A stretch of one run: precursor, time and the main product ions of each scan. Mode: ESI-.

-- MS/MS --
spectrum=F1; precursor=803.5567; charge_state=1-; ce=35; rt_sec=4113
ProductMz;relative abundance
335.2343;3
391.2631;2
397.0416;3
489.2717;2
553.5978;5
571.2240;6
675.1764;3
718.5080;2
732.2069;3
743.3566;100
756.9134;4
757.5906;4
759.5043;3
785.2045;17

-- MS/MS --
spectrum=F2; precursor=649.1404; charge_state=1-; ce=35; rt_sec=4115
ProductMz;relative abundance
602.5953;3
605.2855;100
631.1616;2

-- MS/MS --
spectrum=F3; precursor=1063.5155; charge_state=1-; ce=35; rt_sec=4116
ProductMz;relative abundance
308.0516;8
309.0600;97
377.3469;2
563.2733;17
715.9434;14
769.5409;13
787.1248;7
810.4910;11
868.2484;3
906.9332;10
933.1051;21
960.7065;8
965.2896;10
973.6907;8
977.4459;9
1001.3481;51
1009.3472;10
1017.8853;5
1019.3969;24
1027.2369;63
1045.4944;100

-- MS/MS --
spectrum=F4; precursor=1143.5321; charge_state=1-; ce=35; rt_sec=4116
ProductMz;relative abundance
613.1138;6
823.2974;4
849.3142;11
867.4639;100
868.5507;9
947.3383;3
969.6210;3
1013.4296;41
1049.1909;3
1063.3850;4
1099.5316;5
1125.3348;89

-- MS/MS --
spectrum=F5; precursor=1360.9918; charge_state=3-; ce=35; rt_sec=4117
ProductMz;relative abundance
1239.7642;38
1273.7467;38
1341.0371;100

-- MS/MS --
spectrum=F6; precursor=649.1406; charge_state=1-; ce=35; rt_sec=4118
ProductMz;relative abundance
473.4042;3
605.2070;100
631.1445;4

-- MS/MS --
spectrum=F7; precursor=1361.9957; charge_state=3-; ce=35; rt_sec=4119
ProductMz;relative abundance
1248.7045;100
1273.4236;19
1299.3035;47

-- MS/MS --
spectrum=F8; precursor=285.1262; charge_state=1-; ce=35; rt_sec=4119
ProductMz;relative abundance
113.1281;3
183.1061;3
197.1000;8
198.9577;3
211.1248;5
212.9046;6
223.1222;9
227.1791;6
229.1693;8
239.0304;6
241.2601;82
249.0243;5
250.7165;4
252.9932;4
255.2617;4
257.1557;4
267.2225;100
269.0021;76
269.9678;5

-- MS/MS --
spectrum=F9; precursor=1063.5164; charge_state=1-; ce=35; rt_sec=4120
ProductMz;relative abundance
309.0780;51
377.1058;16
507.2266;4
657.4033;9
725.5940;3
733.2833;4
898.9678;5
933.5319;3
940.5543;4
983.5873;11
1001.4269;33
1009.2484;21
1016.8762;6
1019.1860;40
1019.8040;6
1027.3796;36
1045.2384;100

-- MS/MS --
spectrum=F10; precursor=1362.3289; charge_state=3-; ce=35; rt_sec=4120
ProductMz;relative abundance
692.3948;79
988.1172;24
1127.3073;33
1226.4462;24
1284.0487;83
1299.6033;28
1317.5795;33
1332.6709;100
1343.6780;71

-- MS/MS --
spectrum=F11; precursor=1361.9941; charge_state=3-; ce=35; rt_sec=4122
ProductMz;relative abundance
504.8803;52
1227.2101;100
1229.5164;57
1271.3307;75
1317.5269;46
1318.3121;72
1334.7507;86
1343.8428;57

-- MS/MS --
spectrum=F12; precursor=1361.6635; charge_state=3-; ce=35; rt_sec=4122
ProductMz;relative abundance
1037.2804;65
1167.2437;51
1329.2825;96
1330.7832;100
1752.9725;52

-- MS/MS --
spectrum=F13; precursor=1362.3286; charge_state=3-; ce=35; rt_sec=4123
ProductMz;relative abundance
538.1643;30
725.3270;24
1016.8864;81
1073.5956;38
1182.4878;39
1329.4907;100
1345.5917;69
1347.6519;69
1686.5741;19

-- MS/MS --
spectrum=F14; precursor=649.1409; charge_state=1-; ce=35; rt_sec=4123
ProductMz;relative abundance
315.2643;3
441.2414;3
546.1509;3
551.6696;3
560.1216;3
587.6235;7
604.5981;10
605.4785;7
606.3491;100
614.4067;3
616.1622;4
631.2728;15
632.1059;4

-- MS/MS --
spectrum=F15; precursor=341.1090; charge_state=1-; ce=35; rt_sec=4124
ProductMz;relative abundance
101.1216;4
113.0256;14
118.8770;20
125.1562;3
143.0115;19
160.8254;13
179.0130;100
182.8222;3
184.1767;4
209.1415;2
227.2541;3
269.2381;3
279.2813;5
295.3234;2
297.0961;15
305.3523;9
311.2791;2
312.9660;2
322.2589;8
323.2631;54
324.0893;3
325.1998;21
326.2975;5

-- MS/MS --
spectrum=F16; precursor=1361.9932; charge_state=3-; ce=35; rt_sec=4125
ProductMz;relative abundance
1158.2260;34
1263.1487;100
1295.2484;39
1343.2883;30

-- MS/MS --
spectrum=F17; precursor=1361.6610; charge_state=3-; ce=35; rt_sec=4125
ProductMz;relative abundance
1083.3036;100
1183.4039;11
1195.4617;14
1242.8999;10
1321.8298;53
1334.2852;22

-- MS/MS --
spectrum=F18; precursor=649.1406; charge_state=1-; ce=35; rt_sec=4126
ProductMz;relative abundance
285.3115;4
411.1481;3
414.3470;3
564.2998;3
580.0072;2
587.4428;5
601.2360;2
603.4515;3
604.3619;7
605.3224;3
606.3192;100
614.2746;7
631.5950;3

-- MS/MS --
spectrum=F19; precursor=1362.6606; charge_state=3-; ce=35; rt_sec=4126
ProductMz;relative abundance
1013.9324;62
1125.8505;38
1237.1423;40
1298.9211;100
1340.0297;69
1714.4064;23

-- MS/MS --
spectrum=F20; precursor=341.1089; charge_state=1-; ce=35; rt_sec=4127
ProductMz;relative abundance
100.9058;4
113.0541;17
119.0067;10
142.9516;15
148.8239;3
161.0152;13
178.9666;100
183.2034;4
199.0220;2
201.2185;2
213.0358;2
243.1792;3
269.1032;3
283.0838;3
297.1070;13
309.0094;4
323.2651;41
324.7224;9
325.3924;10

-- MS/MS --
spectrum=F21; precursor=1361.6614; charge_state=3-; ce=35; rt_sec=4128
ProductMz;relative abundance
876.9993;100
1316.6707;49

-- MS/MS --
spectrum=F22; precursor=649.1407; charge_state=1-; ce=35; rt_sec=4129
ProductMz;relative abundance
507.5637;2
533.4482;3
604.4178;7
606.1061;100
617.3489;4
632.4525;5

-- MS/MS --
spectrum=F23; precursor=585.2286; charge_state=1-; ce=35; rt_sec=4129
ProductMz;relative abundance
241.2186;9
287.0984;18
497.2309;4
541.1317;100

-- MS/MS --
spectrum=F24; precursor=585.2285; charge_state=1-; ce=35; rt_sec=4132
ProductMz;relative abundance
241.0960;6
287.1694;12
497.3182;7
541.1841;100

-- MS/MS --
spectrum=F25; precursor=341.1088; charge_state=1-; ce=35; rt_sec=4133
ProductMz;relative abundance
100.9332;3
113.0207;29
119.0867;16
125.0714;4
130.9245;3
143.0642;22
149.0224;7
160.9464;17
166.9571;2
175.0910;2
179.0432;100
183.0892;3
184.0350;5
184.8866;3
191.0983;2
213.0731;3
227.1317;3
235.1747;7
283.3125;2
295.1246;4
297.1523;18
303.2725;4
305.1301;9
307.1240;4
323.2448;29
325.1830;14
341.1081;6

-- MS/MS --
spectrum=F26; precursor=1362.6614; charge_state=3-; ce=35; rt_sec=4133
ProductMz;relative abundance
1317.7073;70
1335.0645;100
1342.4727;83

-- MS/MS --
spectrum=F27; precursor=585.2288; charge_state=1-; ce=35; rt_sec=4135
ProductMz;relative abundance
240.9740;8
287.1098;22
539.2974;4
541.2092;100

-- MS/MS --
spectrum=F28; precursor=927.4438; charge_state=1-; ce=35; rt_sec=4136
ProductMz;relative abundance
279.2758;2
281.1239;9
299.2029;18
307.2960;4
325.0771;4
397.2613;3
499.4213;2
515.1808;4
517.2714;15
543.2677;3
561.2794;8
605.4150;3
617.6146;2
633.3119;4
649.1929;7
693.1824;3
777.3494;4
795.4537;7
821.3860;31
839.4276;100
847.4681;3
865.3516;8
867.0930;3
883.4260;23
909.3754;67

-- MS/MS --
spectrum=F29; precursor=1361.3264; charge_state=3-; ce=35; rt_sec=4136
ProductMz;relative abundance
788.0559;70
1308.6575;100
1333.4104;92

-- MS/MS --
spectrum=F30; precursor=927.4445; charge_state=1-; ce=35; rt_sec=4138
ProductMz;relative abundance
281.2915;8
299.1179;21
307.1282;4
309.1385;3
325.2166;9
355.4303;3
369.3711;2
498.9690;3
517.3298;28
535.4531;3
549.6964;5
579.3259;4
587.1088;4
649.1498;7
795.3856;9
821.4014;56
837.6910;2
839.3748;99
865.5510;15
883.2133;31
891.2814;3
909.3649;100

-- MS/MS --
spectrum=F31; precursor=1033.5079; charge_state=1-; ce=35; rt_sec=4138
ProductMz;relative abundance
309.2140;100
347.1471;2
373.1765;14
514.2369;2
545.2175;3
565.1384;4
569.1614;2
667.2078;5
701.7085;5
703.2344;2
717.2374;5
747.3609;4
782.8394;3
867.3965;3
882.8661;4
901.5924;3
945.5667;5
948.4878;5
970.3147;8
971.4229;13
983.2954;12
986.6028;3
988.6202;3
1014.9808;14
1015.6522;11

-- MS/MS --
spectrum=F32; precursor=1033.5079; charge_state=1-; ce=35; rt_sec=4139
ProductMz;relative abundance
309.0982;100
310.1667;21
455.2045;12
547.4792;23
601.0655;6
688.7009;16
703.8424;12
912.6628;9
937.9769;20
972.3857;22
976.2429;11
979.0576;19
982.1578;23
990.3704;11
1006.1069;53
1015.0853;19
1016.0785;98

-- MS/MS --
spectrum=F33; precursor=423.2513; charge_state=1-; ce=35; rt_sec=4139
ProductMz;relative abundance
167.1589;2
255.2245;100

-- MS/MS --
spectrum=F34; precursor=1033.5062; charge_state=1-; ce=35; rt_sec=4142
ProductMz;relative abundance
294.7949;9
309.1722;100
486.2895;6
564.3228;2
703.8714;7
757.4038;3
857.2770;4
863.1963;4
869.6396;3
905.4479;11
923.2926;3
945.4637;7
971.6372;8
986.9719;6
995.8839;10
1015.2023;51

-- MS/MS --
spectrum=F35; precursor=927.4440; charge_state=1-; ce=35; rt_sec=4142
ProductMz;relative abundance
277.3362;8
281.2366;5
299.1907;23
325.3468;4
469.3593;4
482.4040;4
517.3033;25
535.2841;4
543.0701;3
561.1279;4
579.1581;3
605.4526;3
607.3247;6
649.1417;7
690.7647;2
747.2290;4
765.5382;5
787.1859;3
795.3967;10
799.3215;9
821.4171;78
839.3657;100
849.3978;3
861.4215;2
865.3511;7
883.3322;33
909.4506;93

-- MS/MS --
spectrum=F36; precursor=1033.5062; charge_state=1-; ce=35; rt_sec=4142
ProductMz;relative abundance
309.1070;100
309.9627;29
565.0656;17
575.2944;17
703.2772;34
704.6377;10
797.7471;6
830.3052;14
835.7567;11
866.3087;12
948.4792;25
990.3567;19
1013.8323;8
1015.7705;24
1016.4094;17

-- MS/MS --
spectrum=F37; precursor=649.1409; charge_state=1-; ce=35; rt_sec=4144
ProductMz;relative abundance
397.2879;13
415.2360;4
605.2285;100
613.2312;2

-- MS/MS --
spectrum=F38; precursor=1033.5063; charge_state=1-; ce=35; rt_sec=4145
ProductMz;relative abundance
290.9465;5
307.9954;4
309.1431;100
353.2715;2
417.3465;4
605.3761;3
723.6295;14
751.2460;3
840.4989;4
903.2294;4
917.5813;3
945.3324;5
971.2330;4
972.6582;4
986.3583;3
988.4727;5
991.2845;2
1015.3783;34

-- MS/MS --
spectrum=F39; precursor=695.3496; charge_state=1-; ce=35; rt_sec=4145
ProductMz;relative abundance
278.3348;3
344.3228;2
387.7921;3
397.1413;4
415.3277;13
433.3354;3
434.0095;2
525.3217;3
533.3593;4
551.6074;3
563.0736;4
564.3771;3
605.3809;3
621.6351;2
629.5394;3
631.0482;69
637.5773;3
648.0800;2
649.2142;100
650.8284;12
652.6708;4
659.3613;6
672.8755;10
674.8746;3
677.5072;6

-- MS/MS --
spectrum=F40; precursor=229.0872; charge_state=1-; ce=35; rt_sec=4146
ProductMz;relative abundance
174.0354;100
211.0926;4
214.1326;3

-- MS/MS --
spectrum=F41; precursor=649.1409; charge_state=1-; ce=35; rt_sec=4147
ProductMz;relative abundance
235.2408;2
397.2650;18
415.2554;9
605.1216;100
630.9894;3

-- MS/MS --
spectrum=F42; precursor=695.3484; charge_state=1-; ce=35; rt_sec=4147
ProductMz;relative abundance
397.1859;8
413.4070;3
415.2062;9
433.4156;3
619.2542;4
630.9992;50
635.3349;2
649.2773;100
651.3015;12
672.5849;2
675.6809;3
676.4310;2
677.2964;8

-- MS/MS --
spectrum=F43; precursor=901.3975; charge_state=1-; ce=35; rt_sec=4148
ProductMz;relative abundance
735.2441;11
823.2216;100
867.2828;8

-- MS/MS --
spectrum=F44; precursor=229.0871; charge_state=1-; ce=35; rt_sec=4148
ProductMz;relative abundance
173.9678;100
211.1657;3
214.1972;4

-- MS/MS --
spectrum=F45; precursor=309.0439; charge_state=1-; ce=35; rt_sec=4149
ProductMz;relative abundance
229.1192;100
291.1056;3

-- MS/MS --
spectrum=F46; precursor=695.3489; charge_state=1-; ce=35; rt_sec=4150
ProductMz;relative abundance
397.0615;5
415.2009;6
511.4504;2
605.8637;3
630.9329;27
649.1715;100
651.2842;17
677.2076;3

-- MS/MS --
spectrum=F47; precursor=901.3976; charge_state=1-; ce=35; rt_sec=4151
ProductMz;relative abundance
503.3021;3
735.3317;14
813.3783;3
823.3278;100
867.3731;14

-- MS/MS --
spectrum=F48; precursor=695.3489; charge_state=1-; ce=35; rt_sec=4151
ProductMz;relative abundance
261.8562;4
279.2123;26
294.0253;6
378.3477;3
398.2908;9
415.2872;19
416.4569;4
463.5377;4
476.3485;4
484.2900;6
532.0598;3
564.6717;3
595.1717;3
606.4056;8
609.4855;8
622.4368;3
631.9357;22
635.0988;3
647.1505;5
650.0754;100
650.6773;6
652.3420;13
654.4426;3
658.2646;7
665.5130;3
677.3915;3

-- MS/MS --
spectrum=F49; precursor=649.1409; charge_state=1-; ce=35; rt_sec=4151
ProductMz;relative abundance
268.3286;2
287.0844;3
305.1124;4
397.2236;100
398.2337;12
415.2448;34
461.0269;2
487.0994;2
589.2203;2
595.5298;4
604.1324;7
606.2260;44
614.4796;3
631.4550;5
632.4262;4

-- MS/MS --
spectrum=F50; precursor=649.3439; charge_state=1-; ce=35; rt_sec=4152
ProductMz;relative abundance
397.1874;26
415.1679;14
605.2188;100

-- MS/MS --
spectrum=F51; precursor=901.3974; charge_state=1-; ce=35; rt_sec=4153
ProductMz;relative abundance
735.3456;11
823.3126;100
867.3203;11

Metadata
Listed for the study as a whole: Petroselinum crispum, blank sample
MS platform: LTQ-FT (Thermo Fisher Scientific)
Sample: organism: Petroselinum crispum; tissue: shoot; treatment: greenhouse grown, 15N labeled; cultivar: Paramount
Title: LC-MS analysis of parsley
Repository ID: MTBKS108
